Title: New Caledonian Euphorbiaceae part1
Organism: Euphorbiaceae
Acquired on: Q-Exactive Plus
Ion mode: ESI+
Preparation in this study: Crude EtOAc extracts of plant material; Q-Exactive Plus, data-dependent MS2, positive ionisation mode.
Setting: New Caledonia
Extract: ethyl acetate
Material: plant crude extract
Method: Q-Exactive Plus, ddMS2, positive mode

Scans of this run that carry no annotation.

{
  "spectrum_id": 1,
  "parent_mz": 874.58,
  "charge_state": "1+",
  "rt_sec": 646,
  "ms2": [[459.2189, 6.6], [460.2225, 16.1], [461.2272, 15.4], [462.2339, 8.9], [521.2459, 6.3], [533.2555, 34.4], [534.2589, 100.0], [535.2620, 95.2], [536.2647, 19.9], [592.2688, 6.7], [593.2738, 36.9], [594.2784, 83.7], [595.2826, 70.3], [596.2853, 16.7]]
}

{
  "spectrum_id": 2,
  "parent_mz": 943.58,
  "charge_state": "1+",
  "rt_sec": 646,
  "ms2": [[459.2183, 63.6], [460.2238, 51.3], [519.2424, 65.6], [520.2460, 40.7], [531.2405, 72.5], [532.2457, 59.8], [533.2570, 81.0], [534.2631, 38.3], [535.2332, 27.9], [579.2205, 27.6], [591.2615, 37.1], [592.2688, 100.0], [593.2726, 49.6], [608.2628, 47.1]]
}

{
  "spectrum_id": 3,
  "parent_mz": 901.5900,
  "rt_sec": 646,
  "ms2": [[515.2458, 19.6], [531.2413, 45.6], [535.2360, 31.6], [547.2351, 28.0], [548.2407, 17.4], [559.2356, 25.6], [563.2691, 100.0], [564.2731, 24.2], [591.2633, 22.9], [595.2563, 16.1], [607.2567, 61.1], [608.2634, 73.9], [623.2885, 64.8], [624.2906, 15.2]]
}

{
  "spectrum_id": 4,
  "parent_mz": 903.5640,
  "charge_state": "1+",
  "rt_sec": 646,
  "ms2": [[459.2193, 46.2], [460.2261, 100.0], [461.2322, 29.6], [492.2547, 67.9], [505.2223, 33.9], [519.2403, 76.0], [520.2466, 37.0], [531.2404, 38.1], [533.2576, 41.0], [564.2750, 17.6], [591.2632, 24.5], [592.2699, 36.8], [593.2749, 23.1], [635.2874, 17.6]]
}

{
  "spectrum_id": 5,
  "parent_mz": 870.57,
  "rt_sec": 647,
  "ms2": [[459.2174, 15.6], [460.2244, 6.1], [461.2327, 3.1], [492.2520, 3.7], [519.2383, 7.8], [520.2443, 2.5], [531.2393, 4.5], [532.2459, 4.3], [533.2547, 100.0], [565.2812, 2.5], [577.2449, 2.8], [591.2596, 2.9], [592.2678, 36.0], [593.2756, 62.2]]
}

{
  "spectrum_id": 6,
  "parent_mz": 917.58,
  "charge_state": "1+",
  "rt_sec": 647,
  "ms2": [[465.2285, 18.8], [503.2442, 79.0], [504.2487, 19.4], [521.2552, 27.6], [547.2339, 17.9], [549.2490, 16.1], [550.2532, 23.1], [552.2728, 24.6], [565.2444, 100.0], [566.2482, 19.2], [578.2479, 15.1], [579.2598, 76.9], [580.2647, 25.1], [610.2723, 14.5]]
}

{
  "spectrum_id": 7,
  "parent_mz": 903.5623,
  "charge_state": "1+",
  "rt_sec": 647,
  "ms2": [[459.2169, 42.3], [460.2245, 100.0], [461.2295, 48.9], [492.2540, 59.8], [493.2578, 30.7], [505.2211, 28.6], [519.2391, 75.7], [520.2442, 57.5], [531.2393, 35.1], [532.2456, 27.1], [533.2552, 47.0], [565.2480, 25.4], [592.2677, 46.1], [593.2735, 33.0]]
}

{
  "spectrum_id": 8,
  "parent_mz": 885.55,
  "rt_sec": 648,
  "ms2": [[63.9768, 10.4], [475.2048, 12.4], [501.2318, 11.0], [503.2409, 10.1], [519.2424, 16.0], [533.2505, 8.1], [535.2303, 14.6], [546.2269, 14.0], [547.2319, 100.0], [548.2374, 27.5], [549.2510, 30.6], [575.2283, 11.6], [607.2559, 41.3], [608.2622, 34.5]]
}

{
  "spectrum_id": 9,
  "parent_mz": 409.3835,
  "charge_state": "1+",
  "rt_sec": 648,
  "ms2": [[69.0705, 19.4], [81.0704, 56.8], [95.0860, 100.0], [107.0859, 24.9], [109.1015, 85.3], [121.1014, 32.7], [123.1171, 39.6], [135.1171, 28.2], [137.1326, 52.9], [147.1168, 14.7], [149.1327, 39.3], [163.1486, 22.5], [191.1792, 15.6], [231.2112, 16.0]]
}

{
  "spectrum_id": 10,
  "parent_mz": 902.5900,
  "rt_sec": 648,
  "ms2": [[460.2259, 37.6], [492.2564, 28.4], [519.2412, 39.3], [531.2406, 51.4], [532.2441, 26.2], [547.2303, 29.8], [563.2675, 90.4], [564.2701, 56.4], [591.2621, 25.6], [607.2557, 60.0], [608.2616, 100.0], [609.2664, 45.8], [623.2877, 59.8], [624.2913, 44.6]]
}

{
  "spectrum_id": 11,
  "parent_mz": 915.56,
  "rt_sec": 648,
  "ms2": [[475.2130, 13.5], [503.2470, 16.0], [531.2387, 28.0], [535.2315, 10.2], [548.2425, 10.9], [549.2495, 100.0], [550.2531, 21.5], [577.2443, 57.5], [578.2495, 12.7], [591.2608, 21.5], [608.2627, 26.3], [609.2703, 58.3], [610.2749, 11.4], [637.2648, 22.7]]
}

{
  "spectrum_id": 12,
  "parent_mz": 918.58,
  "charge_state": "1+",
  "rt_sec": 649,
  "ms2": [[465.2288, 25.1], [480.2517, 17.5], [503.2446, 93.6], [504.2479, 44.1], [521.2559, 35.0], [522.2598, 16.5], [547.2340, 26.2], [548.2375, 16.5], [552.2727, 26.7], [565.2450, 100.0], [566.2480, 55.6], [579.2607, 74.5], [580.2643, 48.6], [607.2554, 22.1]]
}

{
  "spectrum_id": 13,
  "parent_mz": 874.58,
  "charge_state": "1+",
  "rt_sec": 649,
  "ms2": [[459.2170, 5.7], [460.2215, 15.4], [461.2261, 14.9], [462.2338, 8.6], [520.2426, 5.4], [533.2548, 33.4], [534.2582, 100.0], [535.2612, 92.1], [536.2643, 21.4], [592.2662, 6.2], [593.2730, 37.8], [594.2778, 82.9], [595.2817, 72.4], [596.2846, 18.7]]
}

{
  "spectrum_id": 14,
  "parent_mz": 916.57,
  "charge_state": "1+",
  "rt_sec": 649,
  "ms2": [[465.2287, 16.9], [503.2448, 97.3], [521.2563, 33.0], [547.2345, 25.2], [549.2505, 47.7], [550.2534, 22.1], [552.2740, 27.9], [565.2451, 100.0], [577.2448, 25.0], [578.2477, 16.3], [579.2605, 89.0], [607.2555, 17.0], [609.2706, 27.1], [610.2736, 15.3]]
}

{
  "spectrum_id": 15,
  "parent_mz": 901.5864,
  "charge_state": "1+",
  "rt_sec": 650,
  "ms2": [[531.2402, 31.9], [535.2336, 23.3], [547.2341, 26.3], [548.2392, 15.3], [549.2490, 11.8], [559.2340, 19.7], [563.2661, 100.0], [564.2701, 24.9], [591.2609, 12.5], [607.2554, 70.9], [608.2622, 76.9], [609.2676, 14.4], [623.2868, 66.8], [624.2890, 14.0]]
}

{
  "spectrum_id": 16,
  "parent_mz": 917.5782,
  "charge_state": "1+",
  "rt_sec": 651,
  "ms2": [[465.2280, 24.6], [480.2519, 15.6], [503.2441, 94.5], [504.2478, 23.6], [521.2549, 36.2], [535.2737, 10.1], [547.2337, 31.8], [552.2732, 32.2], [565.2446, 100.0], [566.2479, 21.0], [579.2602, 87.9], [580.2637, 24.1], [606.2474, 11.9], [607.2545, 21.6]]
}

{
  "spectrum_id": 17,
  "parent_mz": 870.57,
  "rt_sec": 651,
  "ms2": [[459.2172, 15.4], [460.2241, 6.1], [461.2316, 2.7], [492.2519, 3.7], [519.2385, 7.2], [531.2391, 4.6], [532.2457, 4.4], [533.2546, 100.0], [560.2408, 2.4], [565.2814, 2.4], [577.2452, 2.7], [591.2590, 3.4], [592.2676, 35.1], [593.2755, 62.9]]
}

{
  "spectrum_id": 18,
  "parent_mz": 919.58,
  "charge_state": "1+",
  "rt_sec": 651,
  "ms2": [[503.2440, 65.5], [504.2476, 100.0], [505.2517, 26.1], [522.2589, 35.2], [547.2350, 25.0], [548.2373, 34.6], [553.2767, 27.6], [565.2441, 62.1], [566.2479, 95.0], [567.2512, 29.1], [579.2602, 39.6], [580.2637, 77.5], [581.2680, 30.1], [608.2596, 35.4]]
}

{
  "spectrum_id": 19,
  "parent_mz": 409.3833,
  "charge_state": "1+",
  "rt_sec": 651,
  "ms2": [[69.0704, 20.4], [81.0704, 57.9], [83.0860, 18.1], [95.0859, 100.0], [107.0859, 25.1], [109.1014, 80.9], [121.1013, 37.0], [123.1170, 41.3], [135.1169, 30.1], [137.1324, 54.4], [147.1168, 16.9], [149.1326, 31.1], [163.1479, 15.1], [191.1793, 16.4]]
}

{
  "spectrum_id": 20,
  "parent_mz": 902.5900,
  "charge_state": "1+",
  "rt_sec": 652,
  "ms2": [[459.2172, 27.8], [473.2340, 43.4], [515.2448, 49.7], [531.2397, 32.9], [535.2349, 25.8], [547.2264, 27.9], [563.2663, 95.7], [564.2698, 59.9], [575.2665, 61.5], [607.2552, 56.3], [608.2609, 100.0], [609.2651, 43.9], [623.2869, 60.0], [624.2905, 43.8]]
}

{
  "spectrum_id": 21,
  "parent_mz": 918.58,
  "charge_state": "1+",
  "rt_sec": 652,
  "ms2": [[465.2278, 23.1], [503.2435, 96.2], [504.2469, 50.9], [521.2540, 37.5], [522.2577, 17.5], [547.2330, 35.2], [548.2371, 21.5], [552.2722, 30.7], [553.2762, 17.4], [565.2437, 100.0], [566.2471, 53.9], [579.2596, 75.7], [580.2630, 48.9], [607.2532, 24.6]]
}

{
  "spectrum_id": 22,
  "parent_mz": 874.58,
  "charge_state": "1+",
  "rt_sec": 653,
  "ms2": [[459.2171, 5.7], [460.2218, 14.5], [461.2260, 14.5], [462.2334, 7.8], [520.2402, 5.0], [533.2535, 35.8], [534.2571, 100.0], [535.2610, 91.2], [536.2641, 22.4], [592.2682, 7.8], [593.2723, 37.4], [594.2769, 85.2], [595.2811, 77.0], [596.2834, 20.2]]
}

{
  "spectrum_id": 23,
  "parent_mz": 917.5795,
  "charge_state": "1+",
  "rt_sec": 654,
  "ms2": [[465.2281, 21.3], [480.2515, 15.5], [503.2439, 100.0], [504.2476, 24.1], [521.2544, 34.5], [547.2339, 33.6], [548.2383, 10.8], [552.2730, 32.2], [565.2441, 95.5], [566.2470, 18.3], [579.2598, 79.4], [580.2643, 25.0], [606.2452, 12.0], [607.2543, 22.3]]
}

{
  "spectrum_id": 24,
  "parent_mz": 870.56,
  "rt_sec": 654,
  "ms2": [[459.2170, 15.2], [460.2241, 6.6], [461.2316, 3.6], [492.2523, 4.0], [519.2380, 8.7], [531.2394, 5.1], [532.2455, 4.3], [533.2546, 100.0], [560.2409, 3.0], [565.2820, 2.7], [577.2451, 2.7], [591.2588, 3.7], [592.2676, 37.4], [593.2755, 71.4]]
}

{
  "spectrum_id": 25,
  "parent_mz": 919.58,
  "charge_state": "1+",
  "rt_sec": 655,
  "ms2": [[503.2435, 68.2], [504.2475, 100.0], [505.2505, 26.8], [521.2552, 27.5], [522.2587, 35.9], [548.2368, 37.2], [553.2765, 31.0], [565.2448, 57.7], [566.2477, 94.5], [567.2499, 25.0], [579.2607, 37.8], [580.2635, 73.1], [581.2672, 28.2], [607.2550, 24.2]]
}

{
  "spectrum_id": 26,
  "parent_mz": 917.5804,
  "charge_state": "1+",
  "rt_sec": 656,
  "ms2": [[465.2282, 26.9], [480.2495, 16.0], [503.2438, 100.0], [504.2473, 54.7], [521.2542, 39.0], [522.2580, 21.5], [547.2335, 35.3], [548.2375, 23.7], [552.2750, 29.5], [565.2440, 96.1], [566.2474, 52.0], [579.2599, 79.6], [580.2639, 53.1], [607.2534, 26.8]]
}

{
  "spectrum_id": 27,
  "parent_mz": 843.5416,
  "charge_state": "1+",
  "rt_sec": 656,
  "ms2": [[69.0702, 3.7], [71.0860, 2.3], [419.3108, 2.6], [477.2635, 5.4], [491.2057, 9.6], [492.2171, 4.6], [493.2605, 2.9], [503.2438, 100.0], [504.2469, 22.7], [521.2548, 27.2], [522.2589, 6.3], [537.2507, 5.0], [565.2438, 33.8], [566.2466, 7.3]]
}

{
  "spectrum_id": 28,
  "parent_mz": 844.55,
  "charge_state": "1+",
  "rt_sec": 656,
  "ms2": [[69.0704, 3.9], [421.3297, 3.6], [477.2690, 5.6], [491.2073, 7.9], [492.2112, 7.8], [503.2441, 100.0], [504.2474, 54.7], [505.2489, 6.0], [521.2551, 33.0], [522.2581, 15.8], [537.2489, 6.0], [538.2473, 3.6], [565.2442, 34.7], [566.2474, 19.5]]
}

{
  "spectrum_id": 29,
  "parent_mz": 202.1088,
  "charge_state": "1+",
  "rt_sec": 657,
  "ms2": [[68.0499, 2.3], [79.0295, 4.9], [93.0452, 4.5], [95.0610, 1.4], [119.0606, 2.8], [120.0558, 14.9], [121.0635, 4.0], [134.0714, 3.3], [145.1010, 3.2], [159.1171, 1.4], [161.0821, 100.0], [162.0862, 4.8], [179.0928, 4.2], [202.1092, 10.8]]
}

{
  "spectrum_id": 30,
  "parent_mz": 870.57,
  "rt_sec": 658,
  "ms2": [[459.2175, 16.2], [460.2245, 6.9], [461.2318, 3.4], [491.2452, 2.4], [492.2515, 3.8], [519.2389, 7.5], [531.2395, 5.6], [532.2457, 3.8], [533.2548, 100.0], [565.2839, 2.2], [577.2454, 2.9], [591.2601, 4.2], [592.2678, 37.2], [593.2757, 73.4]]
}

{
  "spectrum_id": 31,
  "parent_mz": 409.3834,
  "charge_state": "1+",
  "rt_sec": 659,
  "ms2": [[69.0704, 19.3], [81.0704, 64.1], [83.0860, 12.6], [95.0859, 100.0], [107.0858, 21.1], [109.1015, 61.4], [121.1011, 40.8], [123.1168, 40.2], [135.1166, 25.7], [137.1324, 59.2], [147.1171, 20.9], [149.1325, 34.4], [163.1478, 20.7], [203.1790, 12.2]]
}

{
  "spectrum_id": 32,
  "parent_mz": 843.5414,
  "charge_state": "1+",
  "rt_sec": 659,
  "ms2": [[69.0705, 2.7], [475.2501, 2.3], [477.2654, 4.6], [491.2071, 7.8], [492.2129, 5.2], [493.2662, 2.8], [501.2296, 2.0], [503.2444, 100.0], [504.2477, 20.6], [521.2550, 28.1], [522.2585, 6.5], [537.2504, 5.7], [565.2447, 33.4], [566.2479, 7.1]]
}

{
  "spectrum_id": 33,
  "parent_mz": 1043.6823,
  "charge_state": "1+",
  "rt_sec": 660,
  "ms2": [[486.2408, 16.1], [487.2534, 3.0], [503.2430, 3.6], [515.2447, 14.1], [516.2523, 18.3], [517.2599, 51.7], [518.2642, 10.0], [532.2440, 1.9], [533.2560, 26.1], [534.2563, 4.2], [560.2413, 42.5], [561.2491, 100.0], [562.2526, 17.7], [811.5383, 3.4]]
}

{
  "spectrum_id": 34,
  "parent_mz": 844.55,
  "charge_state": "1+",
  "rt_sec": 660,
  "ms2": [[69.0705, 3.6], [477.2673, 5.2], [491.2060, 7.5], [492.2110, 8.0], [493.2584, 2.9], [503.2440, 100.0], [504.2475, 57.9], [505.2514, 5.9], [521.2548, 28.1], [522.2575, 16.0], [537.2502, 6.5], [538.2534, 3.1], [565.2444, 30.6], [566.2473, 19.9]]
}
